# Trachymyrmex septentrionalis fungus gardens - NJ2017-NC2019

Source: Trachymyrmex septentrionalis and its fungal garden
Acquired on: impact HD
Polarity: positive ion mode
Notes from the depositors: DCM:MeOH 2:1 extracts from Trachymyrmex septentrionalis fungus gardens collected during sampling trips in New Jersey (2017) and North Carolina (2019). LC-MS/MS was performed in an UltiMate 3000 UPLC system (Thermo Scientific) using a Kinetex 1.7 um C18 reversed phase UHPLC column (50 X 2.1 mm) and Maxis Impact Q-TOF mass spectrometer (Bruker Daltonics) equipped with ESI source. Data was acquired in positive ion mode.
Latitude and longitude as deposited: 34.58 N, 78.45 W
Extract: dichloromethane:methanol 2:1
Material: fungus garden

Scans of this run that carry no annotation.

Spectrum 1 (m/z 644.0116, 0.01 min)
(582.0135; 7) (602.0189; 31)
(644.0106; 100)

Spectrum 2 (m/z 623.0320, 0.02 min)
(289.9292; 5) (290.9133; 4)
(331.9430; 9) (351.9498; 7)
(373.9563; 4) (393.9624; 17)
(413.9704; 11) (415.9653; 10)
(455.9822; 14) (457.9787; 6)
(475.9893; 16) (477.9856; 33)
(540.0042; 84) (541.0085; 9)
(558.0153; 27) (623.0314; 100)

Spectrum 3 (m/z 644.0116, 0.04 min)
(517.9919; 7) (582.0159; 7)
(602.0236; 30) (644.0129; 100)

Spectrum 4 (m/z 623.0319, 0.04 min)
(269.9225; 4) (289.9296; 6)
(331.9439; 9) (351.9503; 6)
(353.9468; 4) (393.9628; 18)
(395.9597; 4) (413.9695; 11)
(415.9652; 10) (455.9827; 15)
(457.9774; 5) (475.9896; 17)
(477.9848; 32) (540.0038; 84)
(541.0068; 9) (558.0143; 26)
(559.0181; 4) (623.0317; 100)

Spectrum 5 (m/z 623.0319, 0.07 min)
(289.9302; 5) (331.9417; 9)
(351.9497; 6) (353.9485; 4)
(373.9560; 4) (393.9626; 18)
(413.9709; 11) (415.9648; 11)
(455.9817; 14) (457.9789; 5)
(475.9898; 16) (477.9850; 29)
(478.9814; 4) (540.0037; 76)
(541.0038; 8) (558.0150; 26)
(623.0316; 100)

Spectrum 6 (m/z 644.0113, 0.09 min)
(517.9988; 6) (540.0054; 5)
(562.0048; 4) (602.0189; 32)
(603.0119; 4) (644.0090; 100)

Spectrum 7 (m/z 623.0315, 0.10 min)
(289.9286; 5) (331.9427; 10)
(351.9493; 6) (353.9450; 4)
(393.9635; 17) (413.9714; 12)
(415.9663; 12) (455.9819; 17)
(457.9784; 5) (475.9893; 19)
(477.9848; 31) (540.0037; 83)
(541.0065; 9) (558.0150; 27)
(623.0315; 100)

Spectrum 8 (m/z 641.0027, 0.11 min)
(540.0031; 14) (582.0116; 15)
(602.0247; 100) (603.0220; 25)
(622.0325; 20) (640.9948; 25)

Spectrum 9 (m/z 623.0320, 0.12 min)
(289.9296; 6) (331.9427; 9)
(351.9499; 7) (373.9550; 4)
(393.9621; 18) (413.9697; 11)
(415.9657; 12) (455.9823; 16)
(457.9792; 4) (475.9894; 18)
(477.9844; 30) (540.0040; 81)
(541.0074; 9) (558.0142; 27)
(623.0314; 100)

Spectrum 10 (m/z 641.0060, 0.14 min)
(602.0251; 100) (603.0325; 12)
(622.0158; 12)

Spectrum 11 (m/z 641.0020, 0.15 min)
(327.4866; 25) (561.9944; 10)
(602.0251; 100) (603.0477; 15)

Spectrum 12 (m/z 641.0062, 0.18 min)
(602.0239; 100) (603.0328; 24)
(641.0012; 15)

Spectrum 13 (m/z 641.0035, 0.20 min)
(337.4887; 16) (602.0222; 100)
(603.0156; 14) (640.9991; 13)

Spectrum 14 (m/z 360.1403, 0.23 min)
(68.9942; 4) (80.9973; 4)
(84.9926; 99) (85.9958; 3)
(87.0084; 4) (91.0040; 9)
(96.9944; 35) (97.9981; 3)
(99.0110; 7) (100.9898; 3)
(103.0051; 2) (108.9966; 28)
(115.0078; 10) (127.0097; 83)
(128.0137; 4) (145.0226; 100)
(146.0257; 4) (163.0352; 26)

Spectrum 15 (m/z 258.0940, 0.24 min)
(86.0607; 25) (98.9511; 13)
(104.0743; 70) (105.0781; 2)
(124.0100; 3) (124.9701; 100)
(125.9738; 3) (157.0090; 3)
(166.0379; 12) (184.0507; 67)
(185.0535; 3) (235.0482; 4)
(258.0945; 5)

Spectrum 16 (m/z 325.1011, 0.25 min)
(68.9957; 6) (80.9957; 3)
(84.9923; 79) (87.0073; 3)
(91.0053; 3) (96.9940; 27)
(99.0101; 3) (103.0049; 4)
(108.9959; 18) (115.0076; 6)
(127.0097; 36) (130.0220; 4)
(145.0230; 22) (157.0089; 4)
(163.0346; 3) (175.0345; 100)
(176.0414; 5) (193.0340; 4)

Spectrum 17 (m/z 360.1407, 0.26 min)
(68.9952; 7) (72.9902; 3)
(80.9972; 8) (84.9926; 100)
(85.9959; 5) (87.0087; 4)
(91.0039; 5) (96.9947; 38)
(99.0107; 9) (100.9896; 3)
(103.0066; 3) (108.9965; 23)
(115.0079; 8) (127.0099; 65)
(128.0134; 3) (145.0225; 73)
(146.0260; 3) (163.0353; 20)

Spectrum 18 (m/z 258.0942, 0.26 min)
(86.0607; 25) (98.9512; 15)
(104.0742; 65) (105.0782; 3)
(124.0091; 13) (124.9703; 100)
(125.9733; 3) (142.9839; 2)
(166.0383; 8) (184.0509; 58)
(185.0547; 4) (235.0479; 2)
(258.0927; 5)

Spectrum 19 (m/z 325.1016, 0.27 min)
(68.9951; 6) (80.9981; 7)
(84.9927; 100) (96.9945; 30)
(99.0105; 10) (100.9846; 4)
(108.9962; 23) (115.0088; 12)
(118.0565; 5) (125.9917; 4)
(127.0090; 42) (129.0246; 6)
(130.0218; 4) (136.0335; 4)
(145.0228; 28) (163.0345; 7)
(175.0342; 34) (208.0625; 5)

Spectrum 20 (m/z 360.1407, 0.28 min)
(68.9947; 7) (72.9910; 3)
(80.9972; 7) (84.9926; 100)
(85.9952; 5) (87.0083; 3)
(91.0038; 5) (96.9946; 38)
(99.0100; 8) (103.0054; 5)
(108.9967; 16) (115.0083; 6)
(127.0097; 61) (128.0128; 3)
(145.0229; 67) (146.0256; 3)
(158.9704; 3) (163.0359; 20)

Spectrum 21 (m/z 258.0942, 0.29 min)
(60.0416; 2) (84.0080; 3)
(84.9936; 2) (86.0611; 24)
(98.9510; 14) (104.0744; 60)
(105.0784; 2) (123.0269; 2)
(124.0098; 22) (124.9701; 100)
(128.0444; 2) (142.9823; 3)
(166.0386; 9) (184.0506; 55)
(258.0919; 6)

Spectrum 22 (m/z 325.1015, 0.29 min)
(68.9941; 9) (82.0014; 4)
(84.9923; 100) (87.0095; 5)
(91.0048; 4) (96.9943; 26)
(99.0117; 7) (103.0066; 4)
(108.9965; 18) (115.0085; 11)
(118.0544; 4) (127.0095; 41)
(128.0125; 4) (136.0328; 10)
(145.0222; 21) (163.0356; 5)
(175.0348; 33) (208.0631; 4)

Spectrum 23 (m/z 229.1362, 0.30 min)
(70.0266; 21) (84.0088; 4)
(86.0609; 3) (96.0477; 3)
(98.9414; 10) (114.0231; 15)
(125.0043; 3) (140.0444; 4)
(142.0589; 100) (143.0639; 5)
(164.0080; 3) (165.0797; 6)
(229.1362; 93)

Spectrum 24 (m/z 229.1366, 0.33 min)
(70.0273; 11) (84.0444; 2)
(96.0461; 9) (106.0330; 3)
(110.9443; 2) (114.0233; 8)
(114.0582; 2) (124.0487; 5)
(142.0592; 100) (143.0630; 6)
(165.0791; 5) (170.0562; 3)
(229.1364; 100)

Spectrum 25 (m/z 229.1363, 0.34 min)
(70.0265; 18) (84.0445; 2)
(96.0463; 7) (98.0273; 5)
(114.0240; 10) (114.0602; 3)
(124.0450; 5) (137.0795; 2)
(142.0591; 100) (143.0612; 9)
(165.0769; 5) (170.0578; 3)
(183.0896; 2) (229.1360; 78)

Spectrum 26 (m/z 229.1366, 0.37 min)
(70.0268; 11) (84.0453; 4)
(96.0462; 4) (96.9948; 2)
(112.0074; 3) (114.0240; 9)
(114.0598; 6) (116.0389; 2)
(124.0470; 5) (124.9934; 2)
(142.0588; 100) (143.0623; 4)
(165.0782; 5) (170.0577; 4)
(229.1360; 86)

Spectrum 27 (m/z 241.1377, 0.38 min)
(84.0451; 5) (95.0485; 1)
(98.0639; 1) (116.0388; 1)
(126.0258; 1) (128.0777; 4)
(140.0057; 1) (144.0737; 1)
(147.0398; 1) (158.0572; 1)
(168.0773; 2) (196.0758; 14)
(197.0823; 1) (213.1387; 1)
(225.9810; 1) (241.1372; 100)

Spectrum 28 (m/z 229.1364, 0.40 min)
(70.0262; 15) (71.0307; 2)
(96.0468; 6) (98.0275; 2)
(114.0244; 6) (114.0601; 4)
(116.0408; 2) (124.0456; 6)
(142.0590; 100) (143.0629; 7)
(229.1365; 74)

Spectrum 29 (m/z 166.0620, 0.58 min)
(77.0018; 4) (79.0171; 4)
(91.0189; 12) (93.0353; 6)
(95.0146; 2) (103.0214; 83)
(104.0249; 5) (120.0505; 100)
(121.0536; 10)

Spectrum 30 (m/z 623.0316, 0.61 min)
(269.9220; 4) (287.9345; 4)
(289.9291; 6) (331.9422; 11)
(351.9502; 8) (353.9464; 5)
(393.9624; 20) (413.9704; 14)
(415.9656; 12) (455.9815; 20)
(457.9771; 6) (475.9884; 20)
(477.9855; 37) (540.0040; 88)
(541.0062; 10) (558.0151; 29)
(559.0165; 4) (623.0319; 100)

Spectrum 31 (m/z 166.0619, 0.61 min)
(77.0000; 4) (79.0170; 7)
(84.9225; 7) (91.0200; 12)
(93.0364; 9) (102.0148; 3)
(103.0212; 70) (104.0255; 5)
(107.0170; 3) (118.0344; 5)
(120.0502; 100) (121.0556; 4)

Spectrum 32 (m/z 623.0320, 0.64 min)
(269.9222; 4) (289.9301; 6)
(290.9142; 4) (331.9435; 10)
(351.9507; 8) (373.9568; 4)
(393.9631; 20) (413.9695; 11)
(415.9655; 13) (455.9811; 18)
(457.9768; 6) (475.9902; 19)
(477.9852; 35) (478.9846; 5)
(540.0036; 90) (541.0065; 10)
(558.0153; 30) (623.0317; 100)

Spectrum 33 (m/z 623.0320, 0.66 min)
(269.9221; 5) (287.9327; 4)
(289.9299; 7) (331.9429; 11)
(351.9505; 9) (353.9471; 5)
(373.9559; 4) (393.9635; 19)
(413.9699; 12) (415.9662; 13)
(455.9820; 17) (457.9785; 6)
(475.9895; 19) (477.9846; 33)
(540.0033; 85) (541.0059; 9)
(558.0155; 28) (623.0322; 100)

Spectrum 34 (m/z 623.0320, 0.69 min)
(287.9337; 4) (289.9298; 6)
(331.9431; 12) (333.9384; 4)
(351.9492; 9) (353.9435; 5)
(393.9630; 22) (395.9591; 5)
(413.9700; 15) (415.9654; 12)
(455.9813; 17) (457.9790; 6)
(475.9887; 20) (477.9858; 35)
(540.0036; 85) (541.0071; 10)
(558.0150; 29) (623.0317; 100)

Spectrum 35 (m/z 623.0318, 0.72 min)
(289.9293; 7) (290.9134; 5)
(311.9348; 4) (331.9428; 12)
(351.9502; 9) (353.9455; 5)
(393.9625; 23) (413.9689; 14)
(415.9648; 13) (455.9823; 19)
(457.9785; 6) (475.9892; 22)
(477.9851; 37) (478.9818; 4)
(540.0040; 93) (541.0074; 10)
(558.0153; 32) (623.0312; 100)

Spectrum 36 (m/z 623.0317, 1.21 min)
(287.9344; 4) (289.9300; 6)
(329.9474; 4) (331.9428; 10)
(351.9497; 8) (353.9465; 4)
(373.9566; 4) (393.9619; 19)
(413.9690; 13) (415.9653; 12)
(455.9821; 17) (457.9791; 5)
(475.9893; 18) (477.9850; 34)
(540.0034; 85) (541.0068; 10)
(558.0154; 26) (623.0320; 100)

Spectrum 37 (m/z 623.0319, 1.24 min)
(289.9301; 7) (290.9138; 4)
(331.9426; 13) (351.9500; 9)
(353.9461; 4) (393.9626; 23)
(395.9606; 4) (413.9694; 13)
(415.9658; 12) (455.9817; 17)
(457.9796; 7) (475.9890; 21)
(477.9850; 35) (478.9843; 4)
(540.0041; 92) (541.0051; 9)
(558.0140; 32) (623.0312; 100)

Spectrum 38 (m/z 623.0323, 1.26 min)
(269.9215; 4) (287.9339; 4)
(289.9295; 7) (290.9144; 4)
(331.9429; 10) (351.9506; 8)
(393.9621; 22) (413.9705; 13)
(415.9651; 12) (455.9823; 20)
(457.9784; 7) (475.9893; 22)
(477.9855; 37) (478.9854; 5)
(540.0032; 90) (541.0058; 9)
(558.0155; 30) (623.0314; 100)

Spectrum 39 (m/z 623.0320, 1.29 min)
(125.9619; 4) (269.9207; 5)
(289.9299; 8) (291.9258; 5)
(329.9476; 5) (331.9428; 12)
(351.9505; 8) (393.9635; 22)
(413.9702; 12) (415.9654; 14)
(455.9828; 21) (457.9784; 6)
(475.9895; 23) (477.9847; 38)
(540.0043; 95) (541.0068; 10)
(558.0153; 32) (623.0316; 100)

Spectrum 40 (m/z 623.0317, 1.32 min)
(269.9222; 5) (289.9294; 7)
(290.9138; 5) (291.9250; 5)
(331.9430; 12) (351.9498; 8)
(393.9619; 23) (395.9583; 5)
(413.9697; 13) (415.9664; 13)
(455.9828; 17) (457.9792; 6)
(475.9889; 20) (477.9862; 36)
(540.0035; 92) (541.0059; 11)
(558.0150; 32) (623.0317; 100)

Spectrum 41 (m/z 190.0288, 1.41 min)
(89.0033; 15) (116.0192; 30)
(117.0210; 4) (134.0342; 3)
(144.0171; 45) (145.0196; 5)
(162.0303; 100) (163.0335; 12)
(173.0254; 2) (190.0263; 5)

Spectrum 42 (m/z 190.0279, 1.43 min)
(89.0036; 9) (116.0186; 30)
(117.0230; 3) (144.0172; 34)
(162.0301; 100) (163.0336; 7)
(190.0286; 2)

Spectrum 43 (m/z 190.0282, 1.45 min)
(89.0034; 10) (116.0187; 31)
(134.0322; 2) (144.0175; 45)
(162.0302; 100) (163.0329; 5)

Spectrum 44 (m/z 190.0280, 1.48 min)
(89.0036; 9) (116.0186; 28)
(117.0211; 2) (144.0173; 39)
(162.0300; 100) (163.0336; 9)
(190.0276; 3)

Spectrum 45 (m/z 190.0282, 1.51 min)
(89.0033; 7) (116.0186; 30)
(144.0176; 33) (145.0212; 3)
(162.0301; 100) (163.0343; 8)

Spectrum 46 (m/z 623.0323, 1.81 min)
(289.9297; 7) (290.9131; 5)
(329.9463; 5) (331.9430; 10)
(351.9497; 9) (353.9455; 4)
(373.9552; 5) (393.9628; 21)
(413.9708; 13) (415.9669; 12)
(455.9821; 17) (457.9785; 6)
(475.9893; 21) (477.9846; 37)
(540.0031; 90) (541.0073; 12)
(558.0150; 30) (623.0316; 100)

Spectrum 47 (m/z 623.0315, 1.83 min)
(269.9224; 4) (289.9311; 6)
(331.9428; 11) (351.9499; 7)
(353.9445; 4) (373.9547; 5)
(393.9631; 22) (395.9601; 5)
(413.9704; 13) (415.9661; 14)
(455.9820; 17) (457.9770; 5)
(475.9893; 21) (477.9851; 38)
(540.0043; 90) (541.0063; 11)
(558.0143; 33) (623.0308; 100)

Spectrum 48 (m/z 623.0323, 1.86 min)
(125.9615; 4) (269.9209; 4)
(287.9338; 4) (289.9296; 6)
(329.9472; 4) (331.9429; 12)
(351.9495; 8) (393.9624; 20)
(413.9701; 13) (415.9659; 12)
(455.9821; 18) (457.9789; 6)
(475.9894; 20) (477.9851; 34)
(540.0037; 91) (541.0066; 10)
(558.0148; 27) (623.0310; 100)

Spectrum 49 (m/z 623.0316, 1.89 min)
(269.9228; 4) (289.9294; 6)
(290.9148; 4) (331.9429; 11)
(333.9398; 5) (351.9502; 9)
(353.9462; 4) (393.9640; 20)
(413.9698; 14) (415.9658; 12)
(455.9825; 17) (457.9786; 6)
(475.9896; 20) (477.9854; 34)
(540.0037; 87) (541.0055; 9)
(558.0141; 27) (623.0312; 100)

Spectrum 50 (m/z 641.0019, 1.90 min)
(295.1055; 22) (602.0203; 100)
(603.0233; 39)

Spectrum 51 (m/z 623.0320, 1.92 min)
(269.9219; 5) (287.9345; 4)
(289.9294; 6) (331.9421; 11)
(351.9502; 10) (353.9452; 5)
(393.9627; 21) (413.9692; 14)
(415.9650; 14) (455.9818; 19)
(457.9787; 6) (475.9889; 21)
(477.9851; 36) (540.0035; 94)
(541.0068; 10) (558.0148; 30)
(559.0178; 4) (623.0313; 100)

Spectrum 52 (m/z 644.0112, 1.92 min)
(519.9986; 5) (602.0215; 19)
(644.0095; 100)

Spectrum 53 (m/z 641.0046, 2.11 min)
(602.0206; 100)

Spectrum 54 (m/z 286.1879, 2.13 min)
(70.0256; 4) (96.0453; 4)
(119.0576; 4) (124.0819; 39)
(125.0868; 5) (142.0948; 100)
(143.1002; 10) (144.1008; 5)
(199.0053; 6) (242.1587; 5)
(286.1875; 77)

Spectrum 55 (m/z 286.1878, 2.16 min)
(124.0825; 34) (125.0888; 8)
(130.9733; 2) (142.0955; 100)
(143.0988; 10) (150.9777; 3)
(242.1577; 10) (246.8824; 2)
(268.1778; 4) (286.1872; 78)

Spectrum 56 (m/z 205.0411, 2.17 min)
(129.0174; 9) (129.9995; 5)
(132.0188; 7) (134.0324; 6)
(147.0283; 100) (148.0130; 8)
(148.0309; 12) (205.0395; 21)

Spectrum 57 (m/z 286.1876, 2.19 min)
(84.0463; 3) (96.0464; 4)
(107.0547; 2) (124.0825; 37)
(125.0864; 6) (142.0953; 100)
(143.0982; 5) (242.1593; 4)
(268.1726; 3) (286.1872; 70)

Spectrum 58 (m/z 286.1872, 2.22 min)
(96.0468; 5) (124.0829; 37)
(125.0903; 5) (142.0958; 98)
(143.0995; 13) (199.0036; 3)
(242.1583; 7) (268.1759; 2)
(286.1875; 100)

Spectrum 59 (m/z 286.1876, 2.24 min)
(96.0457; 3) (124.0826; 36)
(125.0888; 6) (142.0955; 100)
(143.0977; 5) (242.1562; 3)
(286.1866; 56)

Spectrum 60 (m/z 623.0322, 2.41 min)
(269.9222; 4) (287.9333; 4)
(289.9300; 6) (331.9436; 11)
(333.9378; 4) (351.9492; 8)
(353.9446; 5) (393.9636; 22)
(413.9694; 12) (415.9656; 11)
(455.9818; 18) (457.9791; 6)
(475.9891; 20) (477.9851; 35)
(540.0038; 88) (541.0057; 10)
(558.0153; 29) (623.0319; 100)
